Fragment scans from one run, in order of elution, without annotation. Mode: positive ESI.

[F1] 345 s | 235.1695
# m/z	相対強度
95.0504	59
159.1111	62
176.9702	64
179.1068	89
202.9989	59
212.9540	59
212.9956	55
224.9663	106
228.9793	62
235.1669	1000

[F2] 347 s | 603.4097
# m/z	相対強度
193.9534	88
255.0519	98
264.2393	88
405.1607	124
430.1754	88
461.8051	98
551.5189	105
558.1931	98
559.0424	118
603.4048	1000

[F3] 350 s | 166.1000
# m/z	相対強度
82.0277	105
84.0440	82
124.0602	165
124.0861	565
137.9602	68
142.9810	77
143.9946	71
146.9972	71
147.0681	97
166.0973	1000

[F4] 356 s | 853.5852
# m/z	相対強度
136.0051	26
270.9768	31
305.0786	27
373.2575	26
400.2575	29
550.6048	26
664.0395	28
810.0022	27
850.6389	60
853.5869	1000

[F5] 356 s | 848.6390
# m/z	相対強度
117.0962	735
175.1374	397
380.9984	412
522.9646	382
532.9155	382
664.6248	544
716.9929	456
760.8831	368
802.7023	529
848.6499	1000

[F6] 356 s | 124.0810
# m/z	相対強度
107.0583	1000
116.8810	666

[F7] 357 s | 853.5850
# m/z	相対強度
222.9548	70
237.0688	51
531.0581	53
618.0093	53
752.4092	51
816.1440	53
833.1582	53
849.6608	59
850.6247	51
853.5778	1000

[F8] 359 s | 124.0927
# m/z	相対強度
83.0593	813
84.0416	750
102.9700	1000

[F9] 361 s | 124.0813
# m/z	相対強度
84.0431	1000
107.0585	1000
114.9579	818

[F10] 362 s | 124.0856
# m/z	相対強度
81.0697	32
83.0527	24
84.0434	23
124.0869	1000

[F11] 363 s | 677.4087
# m/z	相対強度
83.0794	92
92.9230	99
175.1347	90
215.9736	77
346.8392	94
416.1815	75
441.7284	73
538.5148	73
632.3969	85
677.4110	1000

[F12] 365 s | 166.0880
# m/z	相対強度
83.0505	112
102.9694	87
120.9807	104
124.0858	1000
125.0671	116
138.0381	153
150.0635	91

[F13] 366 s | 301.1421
# m/z	相対強度
85.0169	553
123.1162	632
155.9745	684
210.8988	710
216.9662	632
225.0392	632
233.0618	869
262.0890	500
282.3511	895
283.1781	1000

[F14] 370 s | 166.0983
# m/z	相対強度
84.0416	45
84.9607	152
102.9734	211
120.0796	82
124.0870	662
125.0814	127
149.0892	96
166.0951	1000

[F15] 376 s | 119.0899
# m/z	相対強度
96.9920	176
119.0883	1000

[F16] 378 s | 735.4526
# m/z	相対強度
184.0730	119
330.8708	71
355.2470	65
426.2092	77
631.4081	87
689.4406	65
690.4484	95
691.4399	111
717.1040	65
735.4459	1000

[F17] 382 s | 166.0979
# m/z	相対強度
84.9578	158
102.9708	41
120.9769	46
124.0461	37
124.0878	323
125.0538	55
143.9969	117
166.0958	1000

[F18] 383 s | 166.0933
# m/z	相対強度
84.9597	194
98.0140	93
102.9745	82
107.0590	97
120.9825	64
124.0859	920
125.0833	108
149.0021	53
149.1350	55
166.0967	1000

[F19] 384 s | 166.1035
# m/z	相対強度
80.9465	185
84.9575	256
107.0588	194
124.0865	1000
125.0859	388
137.0878	137
143.9887	123
148.0861	189
150.0963	145
162.0048	313

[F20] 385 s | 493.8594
# m/z	相対強度
114.0119	406
117.0921	311
215.1503	1000
244.1691	567
315.0686	446
353.3073	933
354.3154	459
403.2065	365
445.3633	311
447.3013	419

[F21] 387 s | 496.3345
# m/z	相対強度
81.0295	128
155.0082	99
186.1252	140
215.1645	134
229.0491	125
273.1852	96
311.2584	128
478.2373	90
494.3282	93
496.3292	1000

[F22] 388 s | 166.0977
# m/z	相対強度
83.0594	91
84.9593	204
102.9688	79
124.0865	821
125.0889	71
125.9908	130
126.0805	68
137.1097	68
144.0032	130
166.0976	1000

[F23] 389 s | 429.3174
# m/z	相対強度
159.0107	43
169.0555	62
215.0145	57
257.0141	75
257.9351	43
325.1828	53
364.8824	43
409.3022	68
427.2752	55
429.3202	1000

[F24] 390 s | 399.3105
# m/z	相対強度
93.0691	88
255.2126	82
263.9601	82
314.2616	113
331.2184	76
362.7362	98
369.1697	110
383.2090	82
397.2705	107
399.3097	1000

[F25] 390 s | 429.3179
# m/z	相対強度
100.9486	69
120.0139	72
132.1000	69
213.1221	99
215.0519	67
296.9901	77
357.2369	77
367.2712	89
427.2933	97
429.3186	1000

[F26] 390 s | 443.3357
# m/z	相対強度
188.1417	67
249.0998	51
265.1437	51
339.1833	55
377.0430	67
400.2304	53
436.9594	58
441.2594	78
441.6801	67
443.3328	1000

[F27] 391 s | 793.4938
# m/z	相対強度
90.9755	68
184.0727	104
443.1907	66
528.7940	86
644.4371	66
695.2959	64
747.4825	96
789.4647	98
790.5751	84
793.4865	1000

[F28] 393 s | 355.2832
# m/z	相対強度
100.0655	97
111.1176	93
142.9700	90
149.9568	83
203.1908	100
226.9353	86
288.1716	86
313.2923	124
331.3031	266
355.2786	1000

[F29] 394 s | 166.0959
# m/z	相対強度
81.0428	54
84.0426	106
122.0666	87
124.0877	1000
125.0754	76
125.9652	73
140.0433	71
144.0023	59
149.0709	66
166.0979	410

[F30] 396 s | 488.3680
# m/z	相対強度
125.0295	1000
159.9715	771
175.0140	885
189.0460	657
220.9374	657
353.2564	714
366.2993	857
376.0433	828
384.9684	800
403.1800	771

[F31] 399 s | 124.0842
# m/z	相対強度
83.0587	51
84.9611	20
84.9761	26
124.0868	1000

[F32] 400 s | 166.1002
# m/z	相対強度
84.0430	53
84.9579	120
85.0397	59
107.9697	61
123.0821	47
124.0869	1000
125.0947	67
166.0992	928

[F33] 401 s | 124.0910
# m/z	相対強度
83.0602	500
84.0423	1000
95.0875	636
116.9721	659

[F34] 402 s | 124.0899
# m/z	相対強度
83.0592	18
85.0496	22
107.0595	35
108.0650	17
113.9608	16
116.9750	25
124.0866	1000

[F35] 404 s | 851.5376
# m/z	相対強度
168.0718	120
552.5482	89
638.8072	81
677.5562	117
714.4457	109
759.5307	86
805.5178	139
847.5656	86
849.5961	189
851.5317	1000

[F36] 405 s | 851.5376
# m/z	相対強度
178.9823	58
206.0229	73
667.8088	53
756.5957	56
805.5482	131
847.5772	90
848.5616	94
848.6241	100
849.5872	56
851.5316	1000

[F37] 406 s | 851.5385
# m/z	相対強度
204.0839	62
262.9357	80
598.9769	70
725.0501	70
747.4838	70
757.0692	64
805.5472	70
847.5844	92
848.5629	66
851.5374	1000

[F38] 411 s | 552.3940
# m/z	相対強度
117.0927	1000
135.0792	293
140.0651	293
199.2245	344
261.1529	293
362.1535	303
371.2574	333
436.0126	323
482.4942	344
543.3776	424

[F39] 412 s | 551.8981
# m/z	相対強度
81.0293	615
117.0741	539
135.0968	477
157.0983	446
215.1495	677
233.1780	1000
244.1705	431
395.3088	508
488.3297	446
541.9215	461

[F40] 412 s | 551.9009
# m/z	相対強度
117.0912	868
175.1326	618
244.1763	471
262.1940	441
302.2051	515
313.1974	1000
331.2193	427
407.0411	588
452.0517	441
550.2869	603

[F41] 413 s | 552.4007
# m/z	相対強度
81.0296	956
101.0966	622
117.0909	978
124.9371	822
175.1314	1000
193.0870	667
220.9367	667
233.1736	645
244.1872	844
303.2166	800

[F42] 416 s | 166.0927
# m/z	相対強度
84.9592	52
122.0649	55
124.0876	514
125.0769	146
125.9858	136
139.1179	60
147.0877	128
166.0964	1000

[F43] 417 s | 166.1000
# m/z	相対強度
107.0622	57
121.0707	53
124.0877	918
125.0694	183
126.0432	51
126.0768	53
148.0671	46
149.0925	62
150.0342	51
166.0995	1000

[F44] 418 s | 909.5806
# m/z	相対強度
87.0405	81
161.1601	64
317.0783	66
353.2335	59
454.2142	59
584.9268	54
863.5786	84
905.6127	105
906.6129	63
909.5774	1000

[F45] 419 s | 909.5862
# m/z	相対強度
140.9990	126
408.9594	84
455.1909	92
652.2229	98
659.2493	84
687.7675	84
863.5766	95
905.6289	101
906.6289	106
909.5776	1000

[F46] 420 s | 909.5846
# m/z	相対強度
87.0419	94
168.0390	57
317.0617	65
462.2668	92
531.3852	78
863.5565	65
864.5713	59
865.5801	88
905.6201	112
909.5748	1000

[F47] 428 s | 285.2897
# m/z	相対強度
90.9724	87
96.0891	79
107.9698	67
135.1060	67
153.1288	73
162.1026	73
169.0469	90
209.0775	93
269.1114	122
285.2927	1000

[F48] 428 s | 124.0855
# m/z	相対強度
83.0590	32
96.0546	12
107.0582	10
124.0868	1000

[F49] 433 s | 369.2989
# m/z	相対強度
79.0557	73
153.0704	97
197.0609	69
234.0245	54
247.2426	60
255.0556	54
301.9002	100
330.2413	106
337.2112	82
369.2954	1000

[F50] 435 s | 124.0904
# m/z	相対強度
83.0597	5
84.0479	6
108.0410	12
116.9736	7
124.0871	1000

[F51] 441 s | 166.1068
# m/z	相対強度
81.0428	155
82.0260	53
97.0765	63
124.0867	1000
125.0488	46
125.0741	92
125.0965	86

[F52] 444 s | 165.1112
# m/z	相対強度
81.0452	76
107.0591	166
124.0852	1000
125.0695	137
126.0607	70
138.0569	64
139.0680	80
148.0897	255
149.0710	61
165.1144	354

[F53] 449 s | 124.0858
# m/z	相対強度
83.0600	23
84.0436	13
84.0557	9
107.0608	10
119.8528	16
124.0871	1000

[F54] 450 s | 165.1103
# m/z	相対強度
82.8907	166
103.0569	103
118.0686	103
123.0887	83
124.0867	1000
125.0885	158
165.1127	336

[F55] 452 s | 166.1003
# m/z	相対強度
83.0592	64
97.0648	52
107.0605	44
124.0884	1000
126.0708	62
143.9991	46
148.0884	80
151.0132	41
166.0994	824

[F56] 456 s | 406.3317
# m/z	相対強度
157.0948	86
184.0733	43
202.0473	61
264.2727	79
269.1111	48
295.8902	52
337.1032	77
351.1890	45
360.3249	134
406.3344	1000

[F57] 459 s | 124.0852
# m/z	相対強度
82.0662	5
83.0597	17
124.0875	1000

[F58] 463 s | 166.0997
# m/z	相対強度
80.9472	44
83.0630	73
123.0786	70
124.0867	859
125.0859	40
148.0833	39
149.0236	35
149.0874	51
150.0695	40
166.0977	1000

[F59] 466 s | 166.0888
# m/z	相対強度
80.9524	47
124.0501	72
124.0877	1000
126.0770	57
148.0853	52

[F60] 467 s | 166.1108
# m/z	相対強度
81.0450	51
107.0576	68
123.0933	50
124.0872	1000
125.0880	72
148.0844	91
150.0663	43

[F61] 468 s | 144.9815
# m/z	相対強度
85.0380	143
104.0454	164
121.9662	1000
131.9637	55
144.9843	132

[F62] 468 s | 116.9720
# m/z	相対強度
74.9396	755
76.9330	660
92.9480	1000
110.9616	340

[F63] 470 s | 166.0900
# m/z	相対強度
81.0435	40
102.8825	59
124.0870	1000
125.0748	40
148.0915	62
149.0748	56

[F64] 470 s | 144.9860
# m/z	相対強度
104.0449	136
118.0889	86
121.9657	1000
144.9825	472

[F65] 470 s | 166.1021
# m/z	相対強度
80.9484	58
81.0479	27
82.0282	50
108.0101	39
109.0011	24
124.0873	439
125.0721	32
149.0720	28
150.0685	57
166.0991	1000

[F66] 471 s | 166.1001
# m/z	相対強度
83.0615	36
84.0577	41
96.0799	49
121.0770	45
124.0880	753
125.0775	57
125.0910	92
126.1021	43
151.0103	60
166.1002	1000

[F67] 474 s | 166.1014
# m/z	相対強度
81.0435	49
84.0452	58
89.0591	41
124.0877	1000
125.0835	134
148.0847	88
149.0657	42
149.0861	71
151.0097	64
166.1006	976

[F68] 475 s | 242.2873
# m/z	相対強度
90.9748	121
158.0466	90
183.1034	66
184.8951	156
201.0783	71
219.1786	74
223.1252	88
228.1048	85
239.9925	68
242.2876	1000

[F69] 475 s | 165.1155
# m/z	相対強度
80.9427	52
84.0417	70
124.0872	1000
125.0732	131
148.0881	134
165.1133	302

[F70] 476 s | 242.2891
# m/z	相対強度
90.9754	65
124.0775	65
162.0960	59
173.1315	62
175.0985	69
184.0861	97
184.8915	106
201.1289	59
201.9777	87
242.2873	1000

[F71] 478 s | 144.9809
# m/z	相対強度
104.0469	214
121.8334	57
121.9663	1000
123.9639	87
131.9595	41
144.9838	131

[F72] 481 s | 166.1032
# m/z	相対強度
84.0435	72
91.9291	42
95.0883	61
124.0868	660
125.0735	72
125.0909	57
148.0894	105
150.0688	72
151.0119	70
166.0996	1000

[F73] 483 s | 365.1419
# m/z	相対強度
112.1183	93
141.1668	83
209.0974	90
226.9613	219
231.1417	76
242.1116	96
243.1095	133
305.1649	93
307.1600	70
365.1393	1000

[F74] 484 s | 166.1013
# m/z	相対強度
84.0441	34
124.0862	785
125.0727	151
166.0993	1000

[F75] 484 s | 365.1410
# m/z	相対強度
158.9438	77
158.9617	107
161.9677	71
168.1066	83
169.0375	77
227.0904	74
247.0789	95
362.6953	77
363.1890	123
365.1396	1000

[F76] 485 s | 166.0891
# m/z	相対強度
82.0163	45
107.0626	62
108.0059	42
124.0881	1000
125.0527	42
125.0827	142
148.0861	51

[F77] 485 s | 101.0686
# m/z	相対強度
83.0820	55
101.0715	1000

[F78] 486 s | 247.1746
# m/z	相対強度
107.9646	65
124.0870	1000
125.0933	213
139.0887	63
160.1084	79
165.1191	128
184.8986	101
190.1124	79
206.1394	147
247.1772	68

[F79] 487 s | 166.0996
# m/z	相対強度
84.0426	51
107.0591	58
124.0871	1000
125.0763	104
148.0885	65
166.0984	955

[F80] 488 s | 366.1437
# m/z	相対強度
82.9447	342
126.0278	382
157.0710	355
160.9695	382
162.0538	329
169.0595	369
175.0365	369
184.8888	460
252.8792	803
366.1393	1000

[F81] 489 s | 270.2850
# m/z	相対強度
148.0891	53
152.0062	67
211.0452	70
213.1145	112
214.1192	78
230.1415	120
232.0712	59
241.1844	101
242.1666	70
270.2825	1000

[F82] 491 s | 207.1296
# m/z	相対強度
124.0864	131
125.0668	85
148.0845	125
148.1129	55
150.0686	182
165.1136	192
166.0951	155
166.1194	49
189.1198	52
207.1258	1000

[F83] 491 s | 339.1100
# m/z	相対強度
82.9438	41
186.8831	45
229.1183	41
238.9760	43
337.0550	66
337.1094	1000

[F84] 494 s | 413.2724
# m/z	相対強度
95.0874	118
113.0689	77
140.0681	75
158.9520	70
171.0065	62
216.9246	103
224.0172	84
390.9335	72
411.2191	84
413.2696	1000

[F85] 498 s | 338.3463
# m/z	相対強度
85.0958	105
96.0904	144
97.0665	187
151.0945	117
169.0357	113
179.0939	121
249.1950	160
321.2264	132
321.3256	156
338.3456	1000

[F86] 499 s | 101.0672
# m/z	相対強度
83.0851	1000
98.0106	507

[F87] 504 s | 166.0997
# m/z	相対強度
124.0879	709
125.0758	61
126.0603	42
126.0786	32
148.0935	79
166.0987	1000

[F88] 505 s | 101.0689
# m/z	相対強度
83.0857	164
101.0718	1000

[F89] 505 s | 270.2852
# m/z	相対強度
115.0811	96
148.0891	81
163.9753	65
168.0439	67
212.0863	76
225.9746	70
230.1430	211
231.1305	155
255.1224	96
270.2846	1000

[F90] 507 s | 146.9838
# m/z	相対強度
76.0423	115
87.0197	70
103.0606	81
104.0499	152
123.9665	1000
129.0319	48
130.0247	59
133.9684	143
146.9812	188

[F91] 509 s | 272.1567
# m/z	相対強度
124.0866	85
149.0717	168
214.1102	85
214.8647	76
230.1411	389
231.1257	152
269.8464	95
270.0999	89
270.1792	111
270.2826	1000

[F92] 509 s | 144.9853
# m/z	相対強度
85.0394	70
104.0470	65
121.9670	1000
123.9675	108
131.9596	59
144.9823	188

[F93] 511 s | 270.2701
# m/z	相対強度
85.0928	563
135.0043	418
148.0864	509
148.1151	436
160.9358	309
161.0899	400
173.1080	400
190.9040	382
227.1347	382
230.1511	1000

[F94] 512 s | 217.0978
# m/z	相対強度
80.9483	438
90.9738	375
120.0835	834
131.0714	542
147.0932	458
175.1119	1000
178.0654	375
201.0919	500

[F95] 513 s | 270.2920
# m/z	相対強度
90.9782	374
125.1281	275
126.0657	253
148.0857	242
161.0952	220
170.0955	220
230.0684	242
230.1406	1000
231.0408	582
235.8789	275

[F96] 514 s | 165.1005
# m/z	相対強度
80.0477	44
82.0589	42
95.0590	46
109.0782	53
124.0859	1000
125.0847	235
147.0571	42
148.0838	112
149.0856	48

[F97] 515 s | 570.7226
# m/z	相対強度
87.0428	173
117.0884	207
186.1246	157
254.1068	123
282.2789	143
289.8829	117
375.3345	123
488.3185	117
568.3939	180
570.7239	1000

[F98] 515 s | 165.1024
# m/z	相対強度
83.0820	45
84.0413	51
107.0608	109
108.0068	58
121.0842	46
122.0973	48
123.9857	51
124.0864	1000
125.0685	67
148.0849	149

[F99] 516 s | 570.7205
# m/z	相対強度
81.0292	102
117.0891	274
186.1180	161
200.9547	180
267.1732	102
302.2115	126
504.7565	105
567.8392	110
568.5635	247
570.7181	1000

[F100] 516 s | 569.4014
# m/z	相対強度
117.0895	264
164.0126	243
184.8925	371
186.1245	1000
226.9459	336
227.9507	307
311.3268	322
344.8045	250
363.9360	250
567.3729	336

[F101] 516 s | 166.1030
# m/z	相対強度
124.0872	1000
125.0705	53
125.0894	77
148.0867	57

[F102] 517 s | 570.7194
# m/z	相対強度
81.0296	69
117.0900	63
157.1055	59
175.1416	83
184.8894	36
186.1221	107
215.1361	63
389.2408	51
568.5588	60
570.7198	1000

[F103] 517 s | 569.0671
# m/z	相対強度
186.1185	754
218.0304	574
226.9528	1000
264.2729	558
282.2823	918
311.2309	574
471.2870	574
544.8682	656
567.2610	656
567.3715	771

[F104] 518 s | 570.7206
# m/z	相対強度
117.0898	151
175.1315	122
186.1217	48
191.0532	48
215.1498	135
233.1742	57
295.1344	64
487.3263	58
493.7588	49
570.7203	1000

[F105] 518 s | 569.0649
# m/z	相対強度
81.0288	828
117.0945	545
175.1311	737
186.1264	1000
215.1472	919
226.9555	505
244.1630	525
282.2802	636
311.3184	545
346.7892	606

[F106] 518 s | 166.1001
# m/z	相対強度
84.0416	31
107.0605	48
119.0425	35
124.0859	640
125.0861	67
148.0891	76
149.0702	30
166.0983	1000

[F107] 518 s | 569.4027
# m/z	相対強度
81.0302	612
117.0904	828
157.1039	931
175.1338	646
184.8911	543
186.1238	1000
233.1735	552
300.2926	500
362.9254	535
567.8664	517

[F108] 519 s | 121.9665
# m/z	相対強度
105.0700	108
121.9663	1000

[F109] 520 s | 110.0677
# m/z	相対強度
88.0044	133
97.0093	285
106.0126	61
110.0714	1000

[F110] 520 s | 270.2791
# m/z	相対強度
139.1126	55
147.0885	53
152.0100	63
167.0658	51
212.0328	149
216.1229	53
228.2019	74
230.1384	122
254.2651	57
270.2794	1000

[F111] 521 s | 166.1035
# m/z	相対強度
84.0435	163
124.0866	1000
125.0847	137
148.0862	53

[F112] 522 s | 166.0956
# m/z	相対強度
84.0440	39
107.0604	50
124.0861	918
125.0748	128
148.0870	52
149.0748	47
166.0977	1000

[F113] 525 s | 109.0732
# m/z	相対強度
81.0363	67
109.0760	1000

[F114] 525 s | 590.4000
# m/z	相対強度
80.9472	89
81.0296	154
117.0907	217
186.1235	100
233.1755	101
587.5472	1000
588.4795	94
588.5533	358
588.8893	171
590.4034	720

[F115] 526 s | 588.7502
# m/z	相対強度
117.0893	615
184.8838	552
233.0238	628
267.1768	731
305.8582	577
309.1288	513
331.9525	564
360.2562	1000
371.2392	538
586.4432	628

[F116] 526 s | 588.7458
# m/z	相対強度
115.0759	419
117.0737	488
175.1302	477
182.8964	465
184.8891	1000
186.1294	512
226.9520	430
264.2686	523
455.3428	430
554.8762	512

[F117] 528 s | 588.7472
# m/z	相対強度
81.0326	893
117.0877	819
175.1390	915
186.1242	1000
233.1752	840
244.1740	543
247.8333	766
248.1663	617
350.0567	489
516.2919	521

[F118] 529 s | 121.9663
# m/z	相対強度
79.0508	321
83.0596	750
121.9660	1000

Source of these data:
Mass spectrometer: impact
Run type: blank
Method: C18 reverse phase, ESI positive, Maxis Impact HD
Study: Malawi Legume Study
